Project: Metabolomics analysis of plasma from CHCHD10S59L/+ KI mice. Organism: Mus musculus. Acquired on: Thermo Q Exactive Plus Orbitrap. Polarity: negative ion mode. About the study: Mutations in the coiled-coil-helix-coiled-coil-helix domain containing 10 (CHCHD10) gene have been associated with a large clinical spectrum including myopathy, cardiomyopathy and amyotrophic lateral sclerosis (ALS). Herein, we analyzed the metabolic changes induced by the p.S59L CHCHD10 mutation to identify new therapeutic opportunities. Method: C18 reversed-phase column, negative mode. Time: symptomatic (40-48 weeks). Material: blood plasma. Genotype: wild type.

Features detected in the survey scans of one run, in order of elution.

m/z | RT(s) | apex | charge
159.859 | 63 | 7.7e5 | -
173.056 | 63 | 5.5e5 | -
166.835 | 63 | 5.3e5 | -
349.961 | 63 | 3.5e5 | -
165.843 | 63 | 3.4e5 | -
341.684 | 63 | 3.2e5 | -
146.866 | 63 | 2.4e5 | -
115.002 | 63 | 2.3e5 | -
343.681 | 63 | 2.2e5 | -
312.739 | 63 | 2.0e5 | -
304.707 | 63 | 1.9e5 | -
152.995 | 63 | 6.5e5 | -
189.870 | 63 | 2.5e5 | -
301.728 | 63 | 2.3e5 | -
339.686 | 63 | 2.1e5 | -
159.844 | 63 | 2.0e5 | -
225.897 | 63 | 1.9e5 | -
206.840 | 63 | 1.8e5 | -
353.996 | 64 | 2.2e5 | -
241.793 | 64 | 2.1e5 | -
321.966 | 64 | 8.8e5 | -
217.083 | 64 | 2.4e5 | -
224.827 | 64 | 2.3e5 | -
257.879 | 64 | 1.8e5 | -
401.954 | 64 | 1.0e6 | 1
453.923 | 64 | 3.9e5 | -
417.928 | 64 | 3.0e5 | -
437.931 | 64 | 2.4e5 | -
439.928 | 64 | 2.0e5 | -
473.866 | 64 | 1.6e5 | -
255.060 | 65 | 7.1e5 | -
335.048 | 65 | 4.8e5 | -
451.925 | 65 | 4.1e5 | -
351.022 | 65 | 2.8e5 | -
146.045 | 65 | 2.4e5 | -
271.034 | 65 | 1.9e5 | -
411.043 | 65 | 3.8e5 | -
157.061 | 65 | 3.6e5 | -
600.062 | 65 | 2.3e5 | -
444.922 | 65 | 1.8e5 | -
145.097 | 65 | 1.8e5 | -
175.072 | 65 | 5.9e5 | -
290.948 | 65 | 3.5e5 | -
88.038 | 65 | 2.8e5 | -
323.964 | 65 | 2.6e5 | -
104.927 | 65 | 2.5e5 | -
173.008 | 65 | 2.5e5 | -
189.088 | 65 | 2.4e5 | -
563.125 | 65 | 2.2e5 | -
291.215 | 66 | 5.6e5 | -
368.986 | 66 | 2.3e5 | -
710.980 | 66 | 2.1e5 | -
196.894 | 66 | 1.8e5 | -
348.999 | 66 | 8.4e5 | -
547.151 | 66 | 6.2e5 | 1
627.138 | 66 | 3.1e5 | -
111.008 | 66 | 3.0e5 | -
234.081 | 66 | 9.2e5 | 1
607.162 | 66 | 4.8e5 | -
122.975 | 66 | 4.4e5 | -
521.103 | 66 | 2.7e5 | -
643.112 | 66 | 2.7e5 | -
348.006 | 66 | 2.3e5 | -
290.690 | 66 | 1.9e5 | -
756.045 | 66 | 1.7e5 | -
672.064 | 66 | 1.1e6 | 1
353.011 | 66 | 3.5e5 | -
724.975 | 66 | 3.0e5 | -
151.873 | 66 | 2.4e5 | -
274.077 | 66 | 2.2e5 | -
674.039 | 67 | 5.2e5 | -
426.986 | 67 | 4.8e5 | -
412.991 | 67 | 4.0e5 | -
88.038 | 67 | 3.2e5 | -
129.018 | 67 | 1.7e5 | -
659.071 | 67 | 5.0e5 | -
381.969 | 67 | 4.0e5 | -
343.826 | 67 | 2.0e5 | -
290.950 | 68 | 8.1e5 | -
333.004 | 68 | 5.3e5 | -
418.086 | 68 | 2.0e5 | -
271.004 | 68 | 2.0e5 | -
99.924 | 68 | 9.2e5 | -
390.065 | 68 | 3.0e5 | -
140.985 | 68 | 2.6e5 | -
126.904 | 68 | 2.4e5 | -
622.133 | 68 | 4.4e5 | 1
630.993 | 68 | 2.9e5 | -
124.990 | 69 | 8.2e5 | -
390.018 | 69 | 2.4e5 | -
415.067 | 69 | 5.7e5 | -
86.023 | 69 | 2.0e5 | -
443.921 | 69 | 8.1e5 | -
88.039 | 69 | 4.6e5 | -
209.030 | 69 | 6.6e5 | -
687.003 | 69 | 6.4e5 | 1
290.993 | 69 | 3.3e5 | -
274.077 | 69 | 3.1e5 | -
642.093 | 69 | 2.5e5 | -
740.308 | 69 | 2.2e5 | -
